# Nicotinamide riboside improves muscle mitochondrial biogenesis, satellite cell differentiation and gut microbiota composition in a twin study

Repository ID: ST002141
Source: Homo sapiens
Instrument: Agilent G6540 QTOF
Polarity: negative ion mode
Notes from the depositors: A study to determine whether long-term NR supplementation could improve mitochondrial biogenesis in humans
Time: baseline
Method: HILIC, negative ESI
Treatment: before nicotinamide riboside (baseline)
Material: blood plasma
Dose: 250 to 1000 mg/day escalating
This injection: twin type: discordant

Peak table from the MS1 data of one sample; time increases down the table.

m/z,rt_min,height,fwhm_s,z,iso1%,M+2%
604.995,2.76,1.1e3,13,-,-,-
528.999,2.76,1.1e3,14,-,-,-
657.001,2.77,1.0e3,33,-,-,-
735.010,2.77,9.4e2,6,-,-,-
448.995,2.78,1.3e3,7,-,-,-
683.006,2.78,1.0e3,5,-,-,-
756.995,2.78,9.5e2,12,-,-,-
544.996,2.79,1.2e3,30,-,-,-
338.998,2.79,1.1e3,9,-,-,-
596.998,2.79,1.1e3,8,-,-,-
498.994,2.80,1.4e3,24,-,-,-
432.995,2.80,1.4e3,58,-,-,-
480.995,2.80,1.2e3,7,-,-,-
520.991,2.80,1.1e3,15,-,-,-
490.994,2.81,1.4e3,32,-,-,-
422.996,2.81,1.4e3,9,-,-,-
598.995,2.81,1.4e3,17,-,-,-
368.983,2.81,1.3e3,4,-,-,-
555.000,2.81,1.2e3,13,-,-,-
565.004,2.81,1.2e3,7,-,-,-
370.993,2.81,1.1e3,17,-,-,-
302.988,2.81,1.1e3,34,-,-,-
352.993,2.81,9.3e2,22,-,-,-
763.004,2.82,1.1e3,37,-,-,-
256.989,2.82,1.0e3,12,-,-,-
627.003,2.82,1.0e3,5,-,-,-
671.002,2.82,1.0e3,4,-,-,-
466.995,2.83,1.2e3,24,-,-,-
414.998,2.83,1.2e3,7,-,-,-
226.993,2.83,1.1e3,16,-,-,-
685.000,2.83,1.1e3,21,-,-,-
613.001,2.83,1.0e3,12,-,-,-
481.002,2.83,9.7e2,7,-,-,-
812.996,2.83,9.5e2,14,-,-,-
360.993,2.84,1.3e3,31,-,-,-
119.036,2.84,1.3e3,2,-,-,-
532.997,2.84,1.2e3,16,-,-,-
483.001,2.84,1.0e3,4,-,-,-
817.006,2.84,9.4e2,34,-,-,-
452.996,2.85,1.4e3,26,-,-,-
465.002,2.85,1.3e3,9,-,-,-
342.990,2.85,1.3e3,22,-,-,-
280.988,2.85,1.3e3,13,-,-,-
488.989,2.85,1.2e3,7,-,-,-
1033.991,2.85,1.2e3,67,-,-,-
460.992,2.85,1.1e3,21,-,-,-
526.995,2.85,1.0e3,24,-,-,-
600.997,2.85,1.0e3,6,-,-,-
707.002,2.85,1.0e3,78,-,-,-
666.997,2.85,1.0e3,13,-,-,-
468.993,2.86,1.4e3,56,-,-,-
426.990,2.86,1.3e3,26,-,-,-
373.002,2.86,1.2e3,6,-,-,-
587.000,2.86,1.2e3,30,-,-,-
352.988,2.86,1.2e3,5,-,-,-
412.994,2.86,1.1e3,31,-,-,-
602.998,2.86,1.1e3,21,1,37,-
537.000,2.86,1.1e3,12,-,-,-
228.991,2.86,1.1e3,43,-,-,-
674.998,2.86,1.0e3,51,1,39,-
338.993,2.87,1.4e3,25,-,-,-
576.997,2.87,1.1e3,33,-,-,-
695.006,2.87,1.0e3,3,-,-,-
248.961,2.88,1.4e3,24,-,-,-
651.003,2.88,1.1e3,26,-,-,-
859.007,2.88,1.1e3,50,-,-,-
813.004,2.88,1.1e3,9,-,-,-
704.998,2.88,9.7e2,32,-,-,-
975.008,2.88,9.4e2,15,-,-,-
680.993,2.88,9.3e2,9,-,-,-
522.998,2.89,1.2e3,17,-,-,-
370.995,2.89,1.2e3,20,-,-,-
362.991,2.89,1.2e3,31,-,-,-
552.997,2.89,1.2e3,36,-,-,-
449.000,2.89,1.1e3,4,-,-,-
518.996,2.89,1.1e3,16,-,-,-
288.993,2.89,1.1e3,6,-,-,-
640.999,2.89,1.1e3,23,-,-,-
416.991,2.89,1.0e3,8,-,-,-
715.001,2.90,1.2e3,47,-,-,-
430.995,2.90,1.2e3,10,-,-,-
621.004,2.90,1.1e3,6,-,-,-
530.992,2.90,1.1e3,9,-,-,-
312.993,2.90,1.1e3,8,-,-,-
442.995,2.90,1.0e3,23,-,-,-
366.991,2.90,9.8e2,11,-,-,-
601.003,2.90,9.5e2,17,-,-,-
717.000,2.90,9.5e2,20,-,-,-
250.995,2.91,1.2e3,4,-,-,-
697.002,2.91,1.1e3,15,-,-,-
298.996,2.91,1.1e3,35,-,-,-
594.996,2.91,1.1e3,14,-,-,-
529.002,2.91,1.1e3,6,-,-,-
444.994,2.91,1.1e3,18,-,-,-
711.009,2.91,1.0e3,9,-,-,-
618.998,2.91,9.6e2,21,-,-,-
336.991,2.92,1.2e3,18,-,-,-
695.000,2.92,1.1e3,10,-,-,-
422.999,2.93,1.5e3,17,-,-,-
516.992,2.93,1.2e3,9,-,-,-
663.001,2.93,1.1e3,24,-,-,-
740.999,2.93,1.0e3,40,-,-,-
304.997,2.93,9.9e2,6,-,-,-
510.994,2.93,9.7e2,6,-,-,-
869.004,2.94,1.2e3,35,-,-,-
615.002,2.94,1.1e3,6,-,-,-
801.003,2.94,9.7e2,20,-,-,-
943.002,2.94,9.5e2,21,-,-,-
230.987,2.95,1.2e3,24,-,-,-
410.993,2.95,1.2e3,18,-,-,-
536.995,2.95,1.1e3,24,-,-,-
334.994,2.96,1.4e3,7,-,-,-
500.995,2.96,1.3e3,15,-,-,-
344.988,2.96,1.3e3,24,-,-,-
669.002,2.96,1.2e3,28,-,-,-
560.996,2.96,1.2e3,32,-,-,-
718.999,2.96,1.1e3,26,-,-,-
608.994,2.96,9.6e2,26,-,-,-
226.994,2.97,1.4e3,12,-,-,-
687.000,2.97,1.2e3,46,-,-,-
436.992,2.97,1.2e3,22,-,-,-
655.008,2.97,1.1e3,6,-,-,-
448.994,2.97,1.0e3,11,-,-,-
312.991,2.97,1.0e3,18,-,-,-
559.002,2.97,9.8e2,4,-,-,-
691.000,2.97,9.3e2,20,-,-,-
482.995,2.98,1.3e3,26,-,-,-
416.997,2.98,1.3e3,16,-,-,-
534.992,2.98,1.2e3,10,-,-,-
396.997,2.98,1.1e3,4,-,-,-
610.998,2.98,1.1e3,23,-,-,-
384.992,2.98,1.0e3,6,-,-,-
286.990,2.99,1.3e3,7,-,-,-
634.997,2.99,1.2e3,30,-,-,-
454.998,2.99,1.2e3,20,-,-,-
433.001,2.99,9.9e2,5,-,-,-
320.996,2.99,9.8e2,18,-,-,-
746.996,2.99,9.4e2,17,-,-,-
488.996,3.00,1.4e3,12,-,-,-
414.991,3.00,1.4e3,8,-,-,-
372.997,3.00,1.2e3,9,-,-,-
796.994,3.00,1.0e3,9,-,-,-
737.001,3.00,1.0e3,32,-,-,-
346.996,3.01,1.2e3,9,-,-,-
556.994,3.01,1.2e3,19,-,-,-
496.996,3.01,1.1e3,27,-,-,-
342.990,3.01,1.1e3,10,-,-,-
388.999,3.01,1.1e3,7,-,-,-
733.009,3.01,9.9e2,3,-,-,-
314.992,3.02,1.5e3,21,-,-,-
386.992,3.02,1.4e3,45,-,-,-
340.997,3.02,1.4e3,17,-,-,-
420.998,3.02,1.2e3,9,-,-,-
664.997,3.02,1.2e3,9,-,-,-
494.992,3.02,1.2e3,15,-,-,-
512.997,3.02,1.1e3,24,-,-,-
661.001,3.02,9.9e2,12,-,-,-
625.003,3.02,9.7e2,10,-,-,-
793.004,3.02,9.4e2,24,-,-,-
504.999,3.03,1.3e3,42,-,-,-
473.000,3.03,1.3e3,9,-,-,-
368.992,3.03,1.3e3,6,-,-,-
582.997,3.03,1.1e3,30,-,-,-
366.997,3.03,1.0e3,14,-,-,-
252.990,3.03,1.0e3,9,-,-,-
310.995,3.03,1.0e3,6,-,-,-
543.003,3.03,9.9e2,9,-,-,-
302.991,3.03,9.9e2,11,-,-,-
671.002,3.04,1.2e3,13,-,-,-
296.996,3.04,1.1e3,12,-,-,-
703.005,3.04,1.1e3,13,-,-,-
492.995,3.04,9.8e2,12,-,-,-
584.996,3.05,1.4e3,37,-,-,-
502.996,3.05,1.4e3,72,-,-,-
348.993,3.05,1.3e3,10,-,-,-
550.998,3.05,1.3e3,16,-,-,-
632.992,3.05,1.2e3,7,-,-,-
306.996,3.05,1.1e3,25,-,-,-
330.992,3.05,1.1e3,12,-,-,-
667.006,3.05,1.0e3,6,-,-,-
562.994,3.05,1.0e3,12,-,-,-
652.997,3.06,1.2e3,31,-,-,-
428.994,3.06,1.2e3,55,-,-,-
528.996,3.06,1.1e3,13,-,-,-
650.996,3.06,1.1e3,11,-,-,-
568.996,3.06,1.1e3,10,-,-,-
681.003,3.06,1.0e3,17,-,-,-
721.007,3.06,1.0e3,6,-,-,-
724.997,3.06,9.6e2,26,-,-,-
248.962,3.07,1.4e3,10,-,-,-
332.998,3.07,1.4e3,27,-,-,-
542.995,3.07,1.3e3,13,-,-,-
622.996,3.07,1.2e3,32,-,-,-
603.000,3.07,1.2e3,9,-,-,-
628.999,3.07,1.1e3,13,-,-,-
384.995,3.07,1.1e3,10,-,-,-
478.993,3.07,1.0e3,7,-,-,-
493.000,3.07,9.6e2,6,-,-,-
334.991,3.07,9.4e2,10,-,-,-
843.003,3.07,9.4e2,12,-,-,-
368.988,3.08,1.3e3,9,-,-,-
450.993,3.08,1.3e3,7,-,-,-
567.000,3.08,1.3e3,25,-,-,-
434.995,3.08,1.2e3,26,-,-,-
484.995,3.08,1.2e3,27,-,-,-
322.994,3.08,1.2e3,10,-,-,-
418.997,3.08,1.2e3,9,-,-,-
316.989,3.08,1.1e3,15,-,-,-
599.001,3.08,1.1e3,17,-,-,-
614.998,3.08,1.1e3,7,-,-,-
609.002,3.08,1.1e3,14,-,-,-
710.997,3.08,1.0e3,6,-,-,-
250.992,3.08,9.9e2,7,-,-,-
702.995,3.08,9.7e2,18,-,-,-
530.999,3.09,1.2e3,26,-,-,-
616.996,3.09,1.1e3,34,-,-,-
480.994,3.09,1.1e3,20,-,-,-
694.994,3.09,1.1e3,6,-,-,-
771.006,3.09,9.9e2,9,-,-,-
321.002,3.09,9.7e2,7,-,-,-
763.002,3.09,9.6e2,6,-,-,-
256.988,3.09,9.6e2,8,-,-,-
563.005,3.09,9.4e2,10,-,-,-
356.991,3.10,1.5e3,7,-,-,-
575.002,3.10,1.1e3,11,-,-,-
506.997,3.10,1.1e3,8,-,-,-
590.991,3.10,9.9e2,9,-,-,-
292.988,3.10,9.7e2,6,-,-,-
444.990,3.11,1.2e3,23,-,-,-
626.996,3.11,1.1e3,7,-,-,-
789.002,3.11,1.1e3,13,-,-,-
492.991,3.11,9.8e2,6,-,-,-
638.991,3.12,1.0e3,15,-,-,-
618.996,3.12,9.8e2,9,-,-,-
672.994,3.12,9.7e2,17,-,-,-
570.997,3.13,1.1e3,17,-,-,-
370.998,3.13,9.9e2,4,-,-,-
664.997,3.13,9.8e2,2,-,-,-
394.994,3.13,9.4e2,12,-,-,-
300.991,3.14,1.1e3,8,-,-,-
518.993,3.14,9.4e2,5,-,-,-
250.996,3.17,9.3e2,7,-,-,-
1052.534,3.18,1.5e3,5,-,-,-
550.765,3.19,1.5e3,6,-,-,-
1220.457,3.19,1.4e3,4,1,43,84
1136.494,3.19,1.3e3,4,1,56,-
466.804,3.19,1.2e3,6,-,-,-
1054.532,3.20,1.5e3,5,1,46,55
1390.378,3.20,1.1e3,4,1,69,-
1096.519,3.20,9.4e2,3,-,-,-
1306.416,3.21,1.2e3,4,1,60,-
298.881,3.22,1.5e3,6,-,-,-
120.928,3.26,1.4e3,2,-,-,-
557.000,3.26,9.7e2,3,-,-,-
590.991,3.27,1.2e3,2,-,-,-
336.991,3.27,1.1e3,6,-,-,-
284.995,3.27,1.0e3,5,-,-,-
134.865,3.28,1.4e3,2,-,-,-
374.996,3.28,1.3e3,3,-,-,-
630.421,3.28,1.2e3,4,-,-,-
1008.069,3.28,1.1e3,2,-,-,-
704.356,3.28,1.1e3,4,-,-,-
780.288,3.28,1.0e3,2,-,-,-
616.994,3.28,1.0e3,6,-,-,-
481.003,3.28,1.0e3,4,-,-,-
1002.082,3.29,1.3e3,4,-,-,-
386.990,3.32,9.3e2,4,-,-,-
341.001,3.37,1.4e3,10,-,-,-
556.491,3.37,1.3e3,15,-,-,-
314.995,3.37,1.2e3,4,-,-,-
583.005,3.37,1.2e3,5,-,-,-
346.996,3.37,1.2e3,5,-,-,-
630.429,3.37,1.0e3,2,-,-,-
518.999,3.37,1.0e3,11,-,-,-
706.354,3.37,1.0e3,10,-,-,-
362.992,3.37,9.3e2,9,-,-,-
482.559,3.38,1.4e3,13,-,-,-
537.000,3.38,1.3e3,61,-,-,-
252.990,3.38,1.3e3,7,-,-,-
613.000,3.38,1.3e3,42,-,-,-
460.997,3.38,1.3e3,29,-,-,-
339.002,3.38,1.2e3,4,-,-,-
538.995,3.38,1.2e3,24,-,-,-
324.991,3.38,1.2e3,5,-,-,-
558.995,3.38,1.2e3,29,-,-,-
404.997,3.38,1.1e3,4,-,-,-
210.930,3.38,1.0e3,3,-,-,-
627.005,3.38,9.8e2,5,-,-,-
184.832,3.38,9.4e2,15,-,-,-
520.996,3.39,1.5e3,62,-,-,-
534.997,3.39,1.5e3,29,-,-,-
352.990,3.39,1.5e3,17,-,-,-
607.001,3.39,1.5e3,6,-,-,-
402.993,3.39,1.5e3,10,-,-,-
504.999,3.39,1.4e3,12,-,-,-
619.001,3.39,1.4e3,73,-,-,-
256.767,3.39,1.4e3,15,-,-,-
160.842,3.39,1.3e3,13,-,-,-
637.000,3.39,1.3e3,70,-,-,-
1002.081,3.39,1.3e3,9,-,-,-
280.990,3.39,1.3e3,18,-,-,-
455.001,3.39,1.3e3,6,-,-,-
344.994,3.39,1.2e3,6,-,-,-
414.993,3.39,1.2e3,8,-,-,-
570.997,3.39,1.2e3,32,-,-,-
510.996,3.39,1.1e3,12,-,-,-
354.994,3.39,1.1e3,4,-,-,-
574.990,3.39,1.1e3,5,-,-,-
659.002,3.39,1.1e3,12,-,-,-
484.556,3.39,1.0e3,14,-,-,-
727.005,3.39,1.0e3,10,-,-,-
336.690,3.39,1.0e3,12,-,-,-
364.991,3.39,9.8e2,9,-,-,-
881.003,3.39,9.7e2,28,-,-,-
805.005,3.39,9.5e2,26,1,50,-
312.992,3.39,9.5e2,10,-,-,-
554.492,3.39,9.4e2,6,-,-,-
484.995,3.40,1.5e3,10,-,-,-
464.998,3.40,1.5e3,48,-,-,-
631.000,3.40,1.4e3,50,-,-,-
753.003,3.40,1.3e3,22,-,-,-
632.422,3.40,1.3e3,8,-,-,-
598.999,3.40,1.3e3,75,-,-,-
420.996,3.40,1.3e3,7,-,-,-
260.762,3.40,1.3e3,13,-,-,-
693.000,3.40,1.3e3,20,-,-,-
514.995,3.40,1.3e3,21,-,-,-
382.997,3.40,1.3e3,23,-,-,-
542.996,3.40,1.2e3,54,-,-,-
560.998,3.40,1.2e3,9,-,-,-
330.699,3.40,1.2e3,9,-,-,-
316.995,3.40,1.2e3,13,-,-,-
713.004,3.40,1.2e3,15,-,-,-
640.998,3.40,1.2e3,66,-,-,-
388.993,3.40,1.1e3,6,-,-,-
634.997,3.40,1.1e3,10,-,-,-
629.003,3.40,1.1e3,9,-,-,-
1008.069,3.40,1.1e3,8,-,-,-
708.996,3.40,1.0e3,17,-,-,-
670.993,3.40,9.6e2,6,-,-,-
782.284,3.40,9.3e2,6,-,-,-
344.988,3.41,1.5e3,23,-,-,-
400.992,3.41,1.5e3,45,-,-,-
430.997,3.41,1.5e3,15,-,-,-
548.998,3.41,1.4e3,18,-,-,-
579.001,3.41,1.3e3,40,-,-,-
394.992,3.41,1.3e3,8,-,-,-
711.002,3.41,1.3e3,9,-,-,-
508.998,3.41,1.3e3,10,-,-,-
230.989,3.41,1.2e3,6,-,-,-
378.996,3.41,1.2e3,17,-,-,-
589.000,3.41,1.2e3,12,-,-,-
330.998,3.41,1.2e3,5,-,-,-
739.003,3.41,1.1e3,5,-,-,-
761.000,3.41,1.1e3,8,-,-,-
781.008,3.41,1.1e3,8,-,-,-
630.425,3.41,1.0e3,10,-,-,-
703.005,3.41,1.0e3,4,-,-,-
797.007,3.41,1.0e3,22,-,-,-
406.631,3.41,9.8e2,8,-,-,-
933.005,3.41,9.6e2,21,-,-,-
528.994,3.41,9.6e2,11,-,-,-
793.006,3.41,9.5e2,12,-,-,-
809.005,3.41,9.4e2,27,-,-,-
899.004,3.41,9.4e2,9,-,-,-
494.994,3.42,1.5e3,18,-,-,-
390.998,3.42,1.4e3,9,-,-,-
250.994,3.42,1.4e3,47,-,-,-
488.997,3.42,1.4e3,5,-,-,-
366.996,3.42,1.3e3,24,-,-,-
622.999,3.42,1.3e3,51,-,-,-
540.996,3.42,1.3e3,23,-,-,-
562.999,3.42,1.3e3,16,-,-,-
486.995,3.42,1.3e3,6,-,-,-
592.999,3.42,1.3e3,63,-,-,-
596.999,3.42,1.3e3,48,-,-,-
348.997,3.42,1.3e3,20,-,-,-
446.994,3.42,1.2e3,32,-,-,-
600.998,3.42,1.2e3,10,-,-,-
769.003,3.42,1.1e3,31,-,-,-
755.000,3.42,1.1e3,24,-,-,-
751.001,3.42,1.1e3,23,-,-,-
705.001,3.42,1.1e3,13,-,-,-
220.987,3.42,1.1e3,20,-,-,-
480.561,3.42,1.1e3,15,-,-,-
643.003,3.42,1.1e3,13,-,-,-
795.002,3.42,1.1e3,22,-,-,-
891.005,3.42,1.0e3,24,-,-,-
714.998,3.42,1.0e3,6,-,-,-
819.008,3.42,1.0e3,17,-,-,-
934.995,3.42,9.7e2,9,-,-,-
672.997,3.43,1.4e3,34,-,-,-
340.995,3.43,1.3e3,10,-,-,-
526.996,3.43,1.3e3,18,-,-,-
691.002,3.43,1.2e3,23,-,-,-
370.996,3.43,1.2e3,25,-,-,-
528.999,3.43,1.2e3,13,-,-,-
653.000,3.43,1.1e3,17,-,-,-
779.005,3.43,1.1e3,7,-,-,-
392.993,3.43,1.1e3,8,-,-,-
